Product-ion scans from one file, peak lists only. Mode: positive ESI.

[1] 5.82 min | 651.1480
**25-100%** 315.0867
**5-25%** 316.0899
**0-5%** 317.0921; 337.0684; 651.1479

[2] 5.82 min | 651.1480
**25-100%** 337.0687

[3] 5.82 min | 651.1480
**25-100%** 337.0685
**0-5%** 92.0284

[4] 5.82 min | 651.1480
**25-100%** 337.0687
**0-5%** 92.0302

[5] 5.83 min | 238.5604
**25-100%** 197.0264; 204.0364; 208.0329
**5-25%** 105.9173; 151.9585; 188.0224; 189.0129; 195.0312; 197.9455; 206.0308; 207.0131; 213.0416; 215.9550; 216.0463

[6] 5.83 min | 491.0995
**25-100%** 378.0951; 491.0995
**5-25%** 350.1945; 379.0984

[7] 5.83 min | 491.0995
**25-100%** 315.0866
**5-25%** 254.0577; 282.0523; 300.0626; 316.0903; 389.0547; 407.0655
**0-5%** 328.0259; 390.0592; 393.0476

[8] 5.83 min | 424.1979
**25-100%** 424.1981

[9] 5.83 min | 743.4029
**25-100%** 485.3257; 665.3899; 666.3929; 682.4171; 683.4174; 743.4036

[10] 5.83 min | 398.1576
**25-100%** 376.1757; 393.2021; 398.1576
**5-25%** 377.1791; 394.2056
**0-5%** 378.1842

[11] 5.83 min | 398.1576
**25-100%** 398.1579
**0-5%** 370.1628

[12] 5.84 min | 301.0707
**25-100%** 267.0854; 301.0707

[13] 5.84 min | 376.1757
**25-100%** 315.0867
**5-25%** 316.0898
**0-5%** 317.0921; 376.1757

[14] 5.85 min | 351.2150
**25-100%** 235.1690; 351.2150

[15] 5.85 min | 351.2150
**25-100%** 57.0702; 79.0212; 92.0286; 157.0998; 231.1367; 273.9236; 351.2141

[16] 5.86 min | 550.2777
**25-100%** 231.1373; 550.2777
**5-25%** 465.3411

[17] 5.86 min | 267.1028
**25-100%** 199.9881; 204.0004; 219.9728; 223.9438; 236.9755; 240.9878; 242.0717; 244.0915
**5-25%** 176.0090; 191.9778; 245.0272; 256.9600; 263.0869; 264.9705

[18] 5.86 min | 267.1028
**25-100%** 267.1028

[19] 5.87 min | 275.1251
**25-100%** 92.0278; 196.9501; 214.9617; 275.1253

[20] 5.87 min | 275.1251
**25-100%** 79.0216; 195.9476; 275.1248

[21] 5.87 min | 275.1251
**25-100%** 92.0262; 195.9489; 196.9519; 214.9617; 275.1251

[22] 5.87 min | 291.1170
**25-100%** 291.1170

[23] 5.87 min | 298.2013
**25-100%** 291.1170; 298.2014

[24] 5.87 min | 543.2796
**25-100%** 363.2163

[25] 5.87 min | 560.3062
**25-100%** 363.2158

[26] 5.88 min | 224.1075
**25-100%** 195.1375; 205.6138; 224.1075
**5-25%** 196.1398

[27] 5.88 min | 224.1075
**25-100%** 62.0190
**5-25%** 55.9351; 61.0113; 71.9298; 72.9375; 79.0215; 90.9478; 113.9635; 141.9585; 151.9589; 155.9745; 159.9686; 177.9559; 200.9717

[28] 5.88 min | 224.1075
**25-100%** 62.0189; 200.9711
**5-25%** 61.0109; 71.9296; 79.0213; 90.9476; 113.9631; 131.9743; 141.9579; 150.9501; 151.9586; 155.9740; 159.9684; 177.9553

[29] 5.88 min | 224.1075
**25-100%** 62.0187; 79.0211
**5-25%** 61.0109; 71.9294; 90.9472; 113.9629; 131.9734; 141.9578; 150.9504; 151.9578; 155.9735; 159.9680; 177.9551; 200.9709

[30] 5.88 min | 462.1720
**25-100%** 224.1075; 295.2261; 348.2737; 353.2291; 410.2220; 447.2076
**5-25%** 263.1144; 296.2282; 313.2366; 349.2754; 354.2307; 426.1943; 462.1698; 462.1736

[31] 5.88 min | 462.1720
**25-100%** 344.0721

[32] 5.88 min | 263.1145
**25-100%** 205.6138; 224.1075; 226.1271; 244.6207; 263.1144
**5-25%** 224.6091; 226.6287

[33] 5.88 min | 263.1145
**25-100%** 79.0211
**5-25%** 62.0187; 152.9506; 198.9551
**0-5%** 61.0108; 63.9979; 84.9596; 154.9662; 170.9606; 180.9828; 221.9469

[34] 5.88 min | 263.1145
**25-100%** 79.0213
**5-25%** 62.0189; 84.9599; 92.0258; 152.9509; 154.9662; 170.9611; 180.9837; 198.9560; 221.1889; 221.9482; 229.0738

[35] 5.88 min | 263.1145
**25-100%** 79.0215
**5-25%** 61.0109; 62.0190; 63.9981; 152.9507; 154.9664; 170.9617; 180.9837; 198.9562; 221.9478; 229.0748
**0-5%** 216.9668

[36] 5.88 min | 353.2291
**25-100%** 353.2304
**5-25%** 92.0275

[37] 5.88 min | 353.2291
**25-100%** 353.2284
**5-25%** 92.0255

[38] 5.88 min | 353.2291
**25-100%** 353.2284
**5-25%** 92.0256

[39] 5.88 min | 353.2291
**25-100%** 353.2294
**5-25%** 92.0304

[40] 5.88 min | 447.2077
**25-100%** 224.1075; 295.2261; 348.2737; 353.2291; 410.2220; 447.2076
**5-25%** 263.1144; 296.2282; 313.2366; 349.2754; 354.2307; 409.2591; 409.2612; 426.1943

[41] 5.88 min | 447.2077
**25-100%** 269.1040; 351.1822; 369.1918; 387.2025
**5-25%** 229.0731; 241.1087; 247.0839; 259.1201; 287.1149; 333.1714; 410.2155; 447.2036

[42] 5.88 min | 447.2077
**25-100%** 269.1066; 351.1846; 369.1947; 387.2055
**5-25%** 241.1116; 247.0856; 259.1223; 287.1171; 333.1734; 410.2205; 447.2088

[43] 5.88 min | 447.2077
**25-100%** 351.1849; 369.1953; 387.2068
**5-25%** 92.0267; 229.0749; 247.0856; 269.1065; 287.1174; 333.1743

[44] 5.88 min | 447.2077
**25-100%** 269.1050; 351.1835; 369.1933; 387.2038

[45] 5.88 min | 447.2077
**25-100%** 369.1953; 387.2061
**5-25%** 269.1057; 351.1847

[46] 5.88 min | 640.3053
**25-100%** 640.3053
**5-25%** 528.0793
**0-5%** 529.0840

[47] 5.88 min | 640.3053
**25-100%** 257.0614; 393.0708; 411.0820

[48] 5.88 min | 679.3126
**25-100%** 257.0595; 279.0388; 393.0712; 411.0831; 453.0920; 640.3049
**5-25%** 640.8016

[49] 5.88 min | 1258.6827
**25-100%** 97.0288; 115.0395; 127.0396; 145.0499; 163.0609; 295.1024; 325.1135

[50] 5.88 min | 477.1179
**25-100%** 477.1179
**5-25%** 291.1170; 330.1238; 381.2268

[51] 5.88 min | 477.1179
**25-100%** 477.1178
**5-25%** 121.0283; 403.0823

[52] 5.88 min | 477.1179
**25-100%** 477.1177
**5-25%** 92.0285; 121.0283; 445.0917

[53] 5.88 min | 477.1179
**25-100%** 477.1178
**5-25%** 121.0283

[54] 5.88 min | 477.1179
**25-100%** 92.0289; 477.1163
**5-25%** 121.0280

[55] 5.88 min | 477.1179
**25-100%** 92.0269; 477.1165

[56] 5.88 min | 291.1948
**25-100%** 277.2166; 291.1958
**5-25%** 278.2202

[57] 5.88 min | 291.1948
**25-100%** 79.0216; 92.0260; 147.0808; 273.1855; 291.1946
**5-25%** 101.0034

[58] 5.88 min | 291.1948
**25-100%** 79.0212; 119.0850; 145.1008; 151.0746; 207.1369; 273.1834; 291.1942

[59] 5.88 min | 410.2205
**25-100%** 195.1375; 224.1075; 295.2261; 348.2737; 353.2291; 410.2220
**5-25%** 263.1144; 296.2282; 313.2366; 349.2754; 350.2202; 354.2307; 376.3049; 391.2496

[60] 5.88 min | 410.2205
**25-100%** 79.0218; 269.1060; 351.1862; 369.1952; 387.2054
**5-25%** 92.0257; 287.1188

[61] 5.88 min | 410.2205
**25-100%** 79.0212; 269.1042; 351.1826; 369.1924; 387.2035
**5-25%** 287.1160

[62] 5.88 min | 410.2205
**25-100%** 369.1934; 387.2056
**5-25%** 79.0215; 229.0737; 247.0852; 269.1060; 287.1157; 351.1829

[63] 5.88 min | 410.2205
**25-100%** 79.0219; 269.1058; 369.1944; 387.2056
**5-25%** 351.1851

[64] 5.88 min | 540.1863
**25-100%** 224.1075; 295.2261; 348.2737; 353.2291; 410.2220; 447.2076; 463.1773; 463.1810
**5-25%** 263.1144; 349.2754; 426.1943; 462.1696; 462.1736; 540.1877

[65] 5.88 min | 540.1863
**25-100%** 344.0735

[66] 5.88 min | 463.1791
**25-100%** 195.1375; 224.1075; 295.2261; 348.2737; 353.2291; 410.2220; 447.2076; 463.1773; 463.1810
**5-25%** 263.1144; 313.2366; 349.2754; 354.2307; 426.1943

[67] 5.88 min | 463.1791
**25-100%** 267.0654; 285.0764; 367.1546; 385.1646
**5-25%** 229.0502; 245.0454; 349.1439

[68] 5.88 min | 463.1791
**25-100%** 92.0276; 245.0484; 267.0674; 285.0789; 349.1470; 367.1580; 385.1679

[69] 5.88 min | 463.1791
**25-100%** 245.0459; 267.0659; 285.0779; 349.1426; 367.1546; 385.1633

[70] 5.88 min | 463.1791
**25-100%** 92.0256; 245.0469; 267.0663; 285.0782; 385.1684

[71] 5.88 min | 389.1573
**25-100%** 389.1573
**0-5%** 371.1474

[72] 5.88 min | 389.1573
**25-100%** 389.1572

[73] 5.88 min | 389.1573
**25-100%** 389.1563
**5-25%** 389.1943

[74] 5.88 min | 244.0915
**25-100%** 242.0717; 244.0915
**5-25%** 217.1225; 223.5779; 232.5835; 242.5735

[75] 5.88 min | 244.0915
**25-100%** 212.0700; 221.0755
**5-25%** 56.9656; 79.0218; 199.0804; 203.0661; 208.0861
**0-5%** 69.0707; 92.0257

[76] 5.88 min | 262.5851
**25-100%** 242.0717; 244.0915
**5-25%** 217.1225; 245.0940; 245.1536; 247.1693; 251.0777; 252.0780

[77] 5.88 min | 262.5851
**25-100%** 79.0218
**5-25%** 198.9573; 203.1796; 221.1901
**0-5%** 62.0193; 63.9985; 95.0859; 109.1013; 119.0857; 147.1171; 152.9516; 175.1486; 221.9487; 222.1944

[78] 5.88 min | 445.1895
**25-100%** 367.1755; 445.1895
**5-25%** 335.1854; 368.1790
**0-5%** 303.1594; 304.1628; 336.1882; 369.1817; 383.1467; 384.1503; 386.1491; 439.1780

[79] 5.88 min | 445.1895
**25-100%** 79.0218; 217.1223; 247.1703; 275.1643; 303.1596; 349.1650; 367.1757
**5-25%** 165.0914; 215.1066; 229.1589; 245.1550; 257.1546; 285.1490; 293.1743

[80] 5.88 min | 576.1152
**25-100%** 55.9352; 194.0030; 210.0341; 218.9774; 228.0443; 297.0780; 300.0484; 480.0917; 498.0998; 516.1082; 576.1123

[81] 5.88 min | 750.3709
**25-100%** 349.1649; 384.2020; 389.1573; 445.1895
**5-25%** 244.0915; 350.1682; 385.2054; 390.1607; 412.2333; 446.1927; 750.3708
**0-5%** 275.1642; 483.1362; 576.1152

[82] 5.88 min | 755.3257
**25-100%** 349.1649; 384.2020; 389.1573; 445.1895
**5-25%** 244.0915; 350.1682; 385.2054; 390.1607; 412.2333; 446.1927; 750.3708; 755.3257
**0-5%** 483.1362; 576.1152

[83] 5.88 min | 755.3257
**25-100%** 389.1574

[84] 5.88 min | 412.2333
**25-100%** 412.2336
**5-25%** 315.0863; 349.1656
**0-5%** 79.0218; 275.1650; 299.0563; 343.0662

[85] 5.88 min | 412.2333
**25-100%** 412.2334
**5-25%** 92.0284
**0-5%** 275.1654; 303.1588; 349.1650

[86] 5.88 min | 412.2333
**25-100%** 412.2336
**5-25%** 349.1638; 367.1758

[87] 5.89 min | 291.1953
**25-100%** 92.0297; 101.0033

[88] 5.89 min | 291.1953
**25-100%** 92.0298; 101.0031

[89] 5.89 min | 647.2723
**25-100%** 477.1179; 543.2802
**5-25%** 330.1238; 381.2268; 478.1214; 479.1225; 544.2833; 560.3063; 647.2723

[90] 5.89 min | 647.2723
**25-100%** 235.1081

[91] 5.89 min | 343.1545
**25-100%** 275.1642; 281.0788; 343.1545
**5-25%** 271.1693; 282.0799
**0-5%** 276.1677
